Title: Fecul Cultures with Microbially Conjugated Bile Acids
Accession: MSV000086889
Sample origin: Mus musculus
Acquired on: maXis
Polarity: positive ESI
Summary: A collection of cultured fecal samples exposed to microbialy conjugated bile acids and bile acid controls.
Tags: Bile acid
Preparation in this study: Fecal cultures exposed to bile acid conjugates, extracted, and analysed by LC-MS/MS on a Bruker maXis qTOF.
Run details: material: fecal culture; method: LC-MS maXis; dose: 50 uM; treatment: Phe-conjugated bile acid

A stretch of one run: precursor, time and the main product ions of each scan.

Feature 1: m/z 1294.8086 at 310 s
strong (>30%): 835.5308 836.5389
medium (5-30%): 424.3051 429.2610 487.2202 830.5760 831.5770 837.5408 888.5354 889.5336 893.4925
weak (<5%): 482.2636 832.5863 838.5616 890.5427

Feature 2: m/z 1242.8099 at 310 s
strong (>30%): 429.2570 835.5327 836.5323
medium (5-30%): 407.2715 424.3047 425.3066 426.3133 430.2635 447.2709 813.5432 814.5535 815.5646 831.5744 837.5357
weak (<5%): 354.2466 389.2719 390.2759 427.3206 448.2657 833.5973 838.5430 1226.8776

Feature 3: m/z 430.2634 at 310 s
strong (>30%): 223.1374 245.1497 335.2374 430.2626
medium (5-30%): 81.0690 117.0664 127.0722 141.0955 167.1008 199.1503 225.1641

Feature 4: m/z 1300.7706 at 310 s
strong (>30%): 487.2133 836.5337 893.4916 894.4972 895.5037
medium (5-30%): 429.2585 488.2151 489.2177 504.9733 835.5387 837.5314 838.5659 890.5419 891.5398 896.4932 897.5026 1053.9185 1164.2418

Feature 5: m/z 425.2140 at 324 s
strong (>30%): 355.2619
medium (5-30%): 105.0691 107.0841 119.0840 133.0984 145.0983 147.1129 157.0962 159.1148 171.1128 173.1324 185.1330 187.1487 199.1442 201.1625 211.1453 213.1612 215.1796 241.1548 241.1913 245.1555 247.1689 254.2036 255.2064 261.1802 356.2624 357.2748 374.2742

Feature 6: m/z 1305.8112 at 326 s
strong (>30%): 489.2320 839.5648 840.5635 841.5693 897.5142 898.5291 899.5274
medium (5-30%): 431.2773 432.2743 490.2382 491.2286 842.5760 861.5598 895.5405 900.5377
weak (<5%): 485.3411 856.5298 862.5703 892.6187 894.5378 896.5605

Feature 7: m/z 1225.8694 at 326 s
strong (>30%): 373.2720 817.5837 818.5864
medium (5-30%): 355.2620 374.2756 391.2827 799.5706 800.5764 819.5894
weak (<5%): 356.2657

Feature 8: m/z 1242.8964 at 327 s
strong (>30%): 426.3168 817.5744 818.5781 834.6002
medium (5-30%): 373.2697 427.3200 819.5799 835.6036 836.6061 839.5561
weak (<5%): 355.2596 374.2730 391.2786 428.3227 799.5681

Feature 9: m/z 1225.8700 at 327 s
strong (>30%): 373.2711 817.5811 818.5847
medium (5-30%): 355.2600 374.2751 391.2821 799.5696 800.5724 819.5887

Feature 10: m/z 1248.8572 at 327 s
strong (>30%): 426.3178 431.2741 818.5818 819.5883 839.5613 840.5632
medium (5-30%): 373.2702 374.2762 427.3213 428.3249 432.2766 817.5767 820.5875 834.6017 835.6096 836.6141 841.5692
weak (<5%): 355.2593 429.3275 837.6120

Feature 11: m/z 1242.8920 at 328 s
strong (>30%): 426.3186 817.5800 818.5840 834.6059
medium (5-30%): 355.2617 373.2709 427.3225 819.5875 835.6107 836.6130 839.5623
weak (<5%): 374.2761 391.2814 428.3261 799.5713

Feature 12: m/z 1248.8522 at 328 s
strong (>30%): 426.3170 431.2725 818.5831 839.5594 840.5627
medium (5-30%): 373.2695 427.3203 428.3300 432.2780 817.5795 819.5865 820.5829 835.6048 836.6100 837.6020 841.5684
weak (<5%): 355.2639 374.2720 449.2871 834.5961 842.5652

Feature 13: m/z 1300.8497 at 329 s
strong (>30%): 839.5608 840.5625
medium (5-30%): 431.2739 489.2299 841.5663 892.5749 897.5195
weak (<5%): 484.2773 894.5591

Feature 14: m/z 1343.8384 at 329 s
strong (>30%): 839.5626 840.5658
medium (5-30%): 431.2748 841.5690
weak (<5%): 529.2568 842.5740

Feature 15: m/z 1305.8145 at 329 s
strong (>30%): 489.2326 839.5563 840.5718 897.5202 898.5234 899.5187
medium (5-30%): 431.2776 490.2329 491.2301 492.2285 841.5704 842.5699 861.5311 900.5297
weak (<5%): 432.2758 862.5660 894.5707 895.5553

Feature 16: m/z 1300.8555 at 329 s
strong (>30%): 839.5616 840.5650
medium (5-30%): 431.2743 489.2391 841.5687 892.5596 897.5145
weak (<5%): 484.2780 893.5552

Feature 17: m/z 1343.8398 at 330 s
strong (>30%): 839.5619
medium (5-30%): 840.5650 841.5657
weak (<5%): 431.2802 439.1704 471.2180 837.5598 838.5491 842.5815

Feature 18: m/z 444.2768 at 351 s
strong (>30%): 109.0857 249.1093 444.2775
medium (5-30%): 95.0859 116.0722 163.1095 181.0866 182.9838 237.1423 255.0203 317.2023 333.9685 426.9775

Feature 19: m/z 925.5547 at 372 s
strong (>30%): 503.2496 504.2571 505.2484 922.0075
medium (5-30%): 123.0405 445.2890 446.2952 447.2973 499.2513 506.2328 923.0083
weak (<5%): 155.1004 207.1031 337.2708 501.2272 507.2469 525.0967 924.0106

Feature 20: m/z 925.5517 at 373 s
strong (>30%): 503.2463 504.2498 505.2427 922.0154
medium (5-30%): 169.1331 349.2007 369.2650 444.2940 445.2822 446.2965 499.2889 501.2529 503.1924 506.2548 922.9955
weak (<5%): 173.1252 181.0850 182.0850 243.1269 317.1692 387.2903 410.2088 500.2763 501.2083 507.2460 721.1160 923.9963

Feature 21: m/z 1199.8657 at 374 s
strong (>30%): 415.2782 807.5692 808.5731
medium (5-30%): 416.2821 433.2890 809.5775
weak (<5%): 417.2827 434.2885

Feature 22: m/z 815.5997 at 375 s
strong (>30%): 369.2775 387.2865
medium (5-30%): 337.2480 357.2774 370.2822 385.2712 388.2923 405.3006 425.1728
weak (<5%): 123.0403 159.1118 221.1564 358.2862 386.2694 403.2835 423.2294 427.2027

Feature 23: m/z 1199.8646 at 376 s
strong (>30%): 415.2774 807.5671 808.5707
medium (5-30%): 416.2812 433.2878 809.5728
weak (<5%): 417.2829 434.2924

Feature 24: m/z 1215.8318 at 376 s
strong (>30%): 823.5374 824.5459
medium (5-30%): 431.2536 432.2580 825.5400 826.5459
weak (<5%): 433.2633

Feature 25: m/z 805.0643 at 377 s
strong (>30%): 415.2767
medium (5-30%): 357.2745 410.3208 416.2794 433.2871

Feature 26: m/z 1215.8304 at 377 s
strong (>30%): 823.5408 824.5421
medium (5-30%): 431.2521 432.2583 825.5446

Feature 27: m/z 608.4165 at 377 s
strong (>30%): 357.2753 358.2777
medium (5-30%): 412.2617 431.2342
weak (<5%): 149.1342 163.1462 243.2088 271.1196 339.2588 340.2657 403.7653 467.2627

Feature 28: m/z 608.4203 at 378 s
strong (>30%): 357.2770
medium (5-30%): 213.0696 275.1942 339.2614 358.2819 412.2709 431.2429 449.2521 467.2709 608.4121
weak (<5%): 121.1000 147.1213 155.1060 157.0822 167.0706 213.1104 219.0584 281.0976 289.2076 295.1140 329.1626 418.2490 420.2771 421.2076 450.2621 599.4169

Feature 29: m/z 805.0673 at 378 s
strong (>30%): 415.2799
medium (5-30%): 357.2777 410.3235 413.2646 416.2828 433.2889
weak (<5%): 358.2782 608.4205

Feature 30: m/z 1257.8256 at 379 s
strong (>30%): 473.2390 475.2402
medium (5-30%): 471.2237 474.2438 476.2393 865.5366 866.5343 867.5358

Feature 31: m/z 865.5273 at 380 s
strong (>30%): 473.2375 474.2362
medium (5-30%): 109.0586 123.0793 141.0931 206.1818 223.0562 247.1648 324.1403 435.2588 438.2708 465.2244 469.1950 471.2203 472.2340 475.2383 476.2099 476.2420

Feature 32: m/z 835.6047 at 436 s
strong (>30%): 184.0719 429.2963
medium (5-30%): 97.0652 185.0705 371.2846 430.2928 431.1829 447.3041 449.3015
weak (<5%): 138.0552 165.0871 177.0845 193.0862 211.0894 227.0818 249.1136 269.0929 304.1511 331.0819 352.2565 355.1871 372.2885 409.9457 427.1642 427.2129 431.3055 432.1849 536.3200

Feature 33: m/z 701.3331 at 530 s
strong (>30%): 184.0720
medium (5-30%): 123.0397 181.0865 196.0658 201.1484 235.1255 237.1079 253.1057 277.2245 295.2243 335.2171 341.1514 391.2433 393.1900 563.5010 564.5068
weak (<5%): 95.0868 96.9293 125.0188 164.9138 191.0746 193.0912 212.1024 251.1181 277.1741 329.1628 343.1686 381.1915

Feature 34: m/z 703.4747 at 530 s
strong (>30%): 184.0730 703.4737
medium (5-30%): 121.1012 181.0809 195.0929 325.1699 335.2135 343.1683 391.2484 563.4972
weak (<5%): 99.0808 123.0413 165.0536 168.0740 179.0676 193.0793 194.0811 269.1326 283.1078 319.2229 322.1409 327.1400 337.2190 341.1555 353.1553 357.2859 395.1783 566.5575

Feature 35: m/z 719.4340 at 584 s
strong (>30%): 329.1550
medium (5-30%): 124.0456 135.0761 137.0568 181.0842 183.0645 184.0701 197.0763 209.0762 251.1162 255.1191 265.0703 281.1006 283.1239 291.1624 301.1388 327.1414 327.1768 328.1382 328.1723 330.1572 413.2655 588.3436 717.4268
weak (<5%): 99.0412 149.0258 164.0711 388.2300

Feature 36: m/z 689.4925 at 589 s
strong (>30%): 689.4890
medium (5-30%): 118.1221 123.0385 137.0527 179.1789 181.0832 183.0607 197.0734 211.0924 213.1246 221.1073 223.0912 237.1021 239.1205 253.0998 293.1436 296.1179 297.1638 311.1500 321.2411 329.1546 335.2187 351.1790 359.1415 385.1802 391.2343 393.1933 439.1953

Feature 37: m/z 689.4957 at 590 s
strong (>30%): 689.5007
medium (5-30%): 137.0539 165.0475 181.0855 184.0743 192.0690 197.0728 207.0936 213.0686 221.1494 251.1174 255.1137 256.1252 263.1275 265.1001 281.1327 297.1337 307.1456 329.1520 335.2179 353.1422 383.2009 407.2023 407.3052 487.4050 671.6220 686.4652 687.3149

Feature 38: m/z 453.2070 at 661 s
strong (>30%): 121.0602 123.0393 123.0784 123.1164 137.0563 165.0474 181.0833 193.0820 195.0979 207.0954 209.0773 221.1151 237.1083 251.1231 267.1178 323.1458 325.1629
medium (5-30%): 139.0720 179.1018 187.0351 197.0750 211.0940 223.0906 235.1325 249.1081 251.0907 253.1391 451.2628

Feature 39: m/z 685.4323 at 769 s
strong (>30%): 685.4335
medium (5-30%): 121.0559 123.0422 137.0538 163.0712 181.0803 191.0727 193.0842 223.0596 223.0916 237.1102 239.1211 251.1212 253.1049 267.1191 323.1400 329.1541 365.1552 367.1730 381.1800
weak (<5%): 197.0780 265.1436 279.1252 281.1308 319.1075 383.1974 397.1774 423.2208

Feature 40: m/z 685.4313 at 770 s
strong (>30%): 685.4346
medium (5-30%): 179.0661 181.0815 193.0782 197.0751 255.1162 267.1154 329.1526
weak (<5%): 121.0620 123.0383 178.0838 191.0663 195.0963 207.0942 209.1116 219.1296 223.0878 237.1088 250.1131 251.1253 253.1101 265.0973 283.1106 295.1518 327.1439 341.1537 367.1704 369.1866

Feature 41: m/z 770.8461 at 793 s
strong (>30%): 226.9481
medium (5-30%): 158.9624 294.9341 362.9230 430.9096
weak (<5%): 181.0772 184.0698 200.9469 236.0456 253.1065 299.1482 326.9822 333.8843 363.9329 364.9162 431.9376 432.9374 499.1486 502.9353 558.9567

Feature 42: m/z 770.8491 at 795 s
strong (>30%): 226.9493
medium (5-30%): 158.9580 184.0644 294.9265 362.9282 430.9127 498.8940
weak (<5%): 87.0425 102.0583 211.2040 216.9179 227.9566 242.9255 256.9652 271.1228 420.8821 431.0007 431.8383 496.2484 730.9973
